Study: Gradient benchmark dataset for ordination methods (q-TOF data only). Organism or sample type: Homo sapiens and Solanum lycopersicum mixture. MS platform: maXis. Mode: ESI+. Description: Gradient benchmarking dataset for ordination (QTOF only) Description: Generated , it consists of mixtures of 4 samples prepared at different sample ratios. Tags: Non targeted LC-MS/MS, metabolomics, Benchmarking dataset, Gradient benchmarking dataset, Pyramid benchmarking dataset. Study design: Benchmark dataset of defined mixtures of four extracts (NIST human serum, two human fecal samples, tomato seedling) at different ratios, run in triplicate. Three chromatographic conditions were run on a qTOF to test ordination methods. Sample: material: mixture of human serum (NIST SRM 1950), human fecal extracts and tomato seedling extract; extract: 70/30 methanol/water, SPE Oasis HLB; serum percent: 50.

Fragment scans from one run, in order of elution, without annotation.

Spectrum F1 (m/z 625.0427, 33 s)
mz = 477.9890; 540.0063; 558.0175; 622.0290; 623.0322
INTENSITY = 0.057; 0.152; 0.048; 1.000; 0.337

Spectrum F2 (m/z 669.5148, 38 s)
mz = 455.9889; 540.0031; 558.0123; 602.0213; 603.0220; 622.0290; 623.0303; 624.0190; 657.9698; 659.9672
INTENSITY = 0.077; 0.165; 0.049; 0.224; 0.047; 1.000; 0.248; 0.045; 0.044; 0.047

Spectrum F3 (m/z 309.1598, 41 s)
mz = 129.0260; 181.0495; 182.0546; 220.0368; 225.0726; 231.0648; 242.0583; 260.0667; 275.0904; 276.0953
INTENSITY = 0.104; 1.000; 0.116; 0.163; 0.711; 0.449; 0.106; 0.244; 0.826; 0.242

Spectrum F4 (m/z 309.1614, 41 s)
mz = 129.0284; 181.0496; 220.0384; 225.0759; 226.0803; 231.0661; 260.0669; 274.0467; 275.0907; 276.0960
INTENSITY = 0.137; 1.000; 0.147; 0.825; 0.157; 0.505; 0.252; 0.085; 0.982; 0.214

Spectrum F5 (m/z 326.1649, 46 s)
mz = 107.0489; 136.0627; 148.0628; 162.0783; 202.1094; 204.1236; 220.1198; 221.1207; 222.1332; 326.1625
INTENSITY = 0.102; 0.044; 0.262; 0.045; 0.074; 0.057; 1.000; 0.125; 0.043; 0.073

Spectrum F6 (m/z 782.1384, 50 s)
mz = 144.0807; 145.0828; 161.1077; 622.0290
INTENSITY = 1.000; 0.127; 0.074; 0.224

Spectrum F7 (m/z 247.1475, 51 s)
mz = 115.0558; 118.0658; 142.0663; 143.0728; 144.0792; 146.0597; 147.0650; 170.0592; 188.0694; 189.0755
INTENSITY = 0.074; 0.601; 0.075; 0.255; 0.354; 1.000; 0.167; 0.175; 0.304; 0.089

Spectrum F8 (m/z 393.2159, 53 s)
mz = 100.9574; 118.9406; 149.0187; 223.0614; 246.0833; 247.0551; 251.0659; 272.9876; 289.9890; 303.0904
INTENSITY = 0.901; 0.723; 0.804; 0.821; 0.759; 0.804; 1.000; 0.839; 0.901; 0.768

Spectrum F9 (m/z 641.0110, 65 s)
mz = 455.9873; 518.0049; 538.0220; 540.0132; 541.9973; 562.0049; 582.0166; 602.0262; 603.0242; 622.0306
INTENSITY = 0.088; 0.078; 0.068; 0.066; 0.063; 0.078; 0.060; 1.000; 0.139; 0.062

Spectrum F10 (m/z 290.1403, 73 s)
mz = 82.0693; 91.0553; 105.0348; 106.0381; 119.0483; 140.0699; 150.0922; 168.1027; 169.1021; 290.1422
INTENSITY = 0.111; 0.076; 0.397; 0.067; 0.126; 0.085; 0.137; 1.000; 0.114; 0.179

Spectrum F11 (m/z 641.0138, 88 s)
mz = 248.9820; 455.9893; 518.0010; 518.0251; 539.9970; 582.0082; 601.9360; 602.0217; 603.0152; 617.9751
INTENSITY = 0.141; 0.130; 0.100; 0.088; 0.106; 0.096; 0.100; 1.000; 0.176; 0.121

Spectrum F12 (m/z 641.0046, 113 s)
mz = 351.9837; 455.9825; 518.0075; 540.0109; 582.0121; 601.9550; 602.0238; 603.0299; 617.9618; 622.0425
INTENSITY = 0.049; 0.131; 0.085; 0.063; 0.132; 0.059; 1.000; 0.125; 0.049; 0.054

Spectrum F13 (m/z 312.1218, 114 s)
mz = 107.0524; 109.1000; 195.0900; 198.0362; 210.0357; 221.1079; 222.1054; 247.1264; 264.1494; 279.1160
INTENSITY = 0.055; 0.059; 0.139; 0.177; 0.069; 1.000; 0.188; 0.140; 0.574; 0.066

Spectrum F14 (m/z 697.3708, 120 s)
mz = 226.0269; 229.1469; 283.1023; 333.1516; 565.7834; 602.0172; 622.0296; 697.3609
INTENSITY = 0.024; 0.029; 0.029; 0.024; 0.026; 0.025; 0.105; 1.000

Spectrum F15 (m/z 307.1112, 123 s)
mz = 107.0476; 188.0688; 261.1020; 262.1051
INTENSITY = 0.052; 0.041; 1.000; 0.218

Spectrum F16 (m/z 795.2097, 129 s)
mz = 110.0722; 263.1380; 264.1414; 310.1405; 311.1375; 443.1992; 464.2124; 492.2204; 577.2752; 711.9312
INTENSITY = 0.681; 1.000; 0.148; 0.272; 0.127; 0.122; 0.159; 0.158; 0.114; 0.134

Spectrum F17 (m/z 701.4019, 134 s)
mz = 166.0929; 251.0114; 331.2266; 339.1912; 602.0225; 622.0255; 623.0261; 644.0066; 698.3717; 701.3978
INTENSITY = 0.030; 0.029; 0.033; 0.029; 0.038; 0.037; 0.028; 0.107; 0.040; 1.000

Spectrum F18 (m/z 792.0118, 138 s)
mz = 110.0710; 155.0822; 263.1380; 264.1412; 283.1367; 310.1416; 350.1468; 492.2217; 527.7448; 655.2781
INTENSITY = 0.432; 0.115; 1.000; 0.214; 0.101; 0.202; 0.104; 0.104; 0.105; 0.104

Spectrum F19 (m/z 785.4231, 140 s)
mz = 244.1275; 622.0418; 785.4155
INTENSITY = 0.024; 0.033; 1.000

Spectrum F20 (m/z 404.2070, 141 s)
mz = 116.9690; 150.9633; 191.1525; 205.0817; 227.1210; 238.0774; 247.9340; 303.1429; 339.2204; 375.1946
INTENSITY = 0.933; 0.950; 0.706; 0.798; 0.840; 0.714; 0.899; 0.748; 1.000; 1.000

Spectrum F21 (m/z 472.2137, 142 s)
mz = 110.0718; 160.0918; 178.0739; 178.0963; 184.1100; 189.0596; 196.1083; 197.1110; 251.0775; 472.2121
INTENSITY = 0.171; 0.053; 0.047; 0.484; 0.106; 0.046; 1.000; 0.153; 0.045; 0.114

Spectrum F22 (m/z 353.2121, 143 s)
mz = 136.0745; 164.0730; 175.1361; 196.0963; 197.1024; 214.0810; 247.9319; 270.9778; 285.9421; 334.1431
INTENSITY = 0.151; 0.068; 0.042; 1.000; 0.140; 0.054; 0.062; 0.076; 0.049; 0.082

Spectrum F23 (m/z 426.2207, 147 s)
mz = 96.0438; 127.0369; 129.9713; 170.0609; 180.1051; 214.1141; 247.1981; 331.2206; 424.1966
INTENSITY = 0.503; 0.533; 0.515; 0.665; 1.000; 0.551; 0.473; 0.647; 0.497

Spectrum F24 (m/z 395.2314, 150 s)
mz = 110.0770; 196.1137; 197.0738; 212.1107; 272.1252; 273.1313; 287.9504; 319.1945; 325.1537; 339.2236
INTENSITY = 0.054; 0.054; 0.069; 0.217; 1.000; 0.130; 0.057; 0.055; 0.051; 0.065

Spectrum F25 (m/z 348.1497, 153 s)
mz = 107.0454; 125.0432; 136.0611; 174.0867; 220.0684; 238.0278; 242.1045; 243.1066; 251.0367
INTENSITY = 0.164; 0.050; 1.000; 0.051; 0.059; 0.052; 0.200; 0.052; 0.055

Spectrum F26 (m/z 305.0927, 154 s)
mz = 144.0786; 180.1017; 217.1141; 230.0832; 258.0796; 258.1447; 259.0864; 260.0909; 277.0963; 278.0960
INTENSITY = 0.074; 0.125; 0.071; 0.064; 0.082; 0.078; 1.000; 0.355; 0.307; 0.059

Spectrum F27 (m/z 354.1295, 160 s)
mz = 209.0315; 210.0369; 211.0393; 221.1065; 222.1111; 247.1183; 253.0806; 254.0806; 279.0942; 354.1248
INTENSITY = 0.096; 1.000; 0.171; 0.395; 0.102; 0.059; 0.583; 0.136; 0.193; 0.383

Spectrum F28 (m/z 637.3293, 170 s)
mz = 343.1656; 344.1715; 345.1753; 469.2546; 470.2652; 512.2416; 602.0256; 637.3224
INTENSITY = 0.333; 1.000; 0.220; 0.165; 0.050; 0.129; 0.056; 0.286

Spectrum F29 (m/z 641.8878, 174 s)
mz = 89.0609; 133.0870; 202.1111; 305.1576; 349.1812; 437.2468; 455.9866; 582.0166; 602.0215; 603.0222
INTENSITY = 0.076; 0.122; 0.068; 0.082; 0.061; 0.086; 0.131; 0.110; 1.000; 0.138

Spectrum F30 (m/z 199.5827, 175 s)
mz = 113.1086; 128.9493; 139.0534; 165.0688; 166.0748; 177.0572; 179.0783; 183.0240; 184.0244; 196.0766
INTENSITY = 1.000; 0.260; 0.985; 0.692; 0.485; 0.219; 0.211; 0.913; 0.272; 0.336
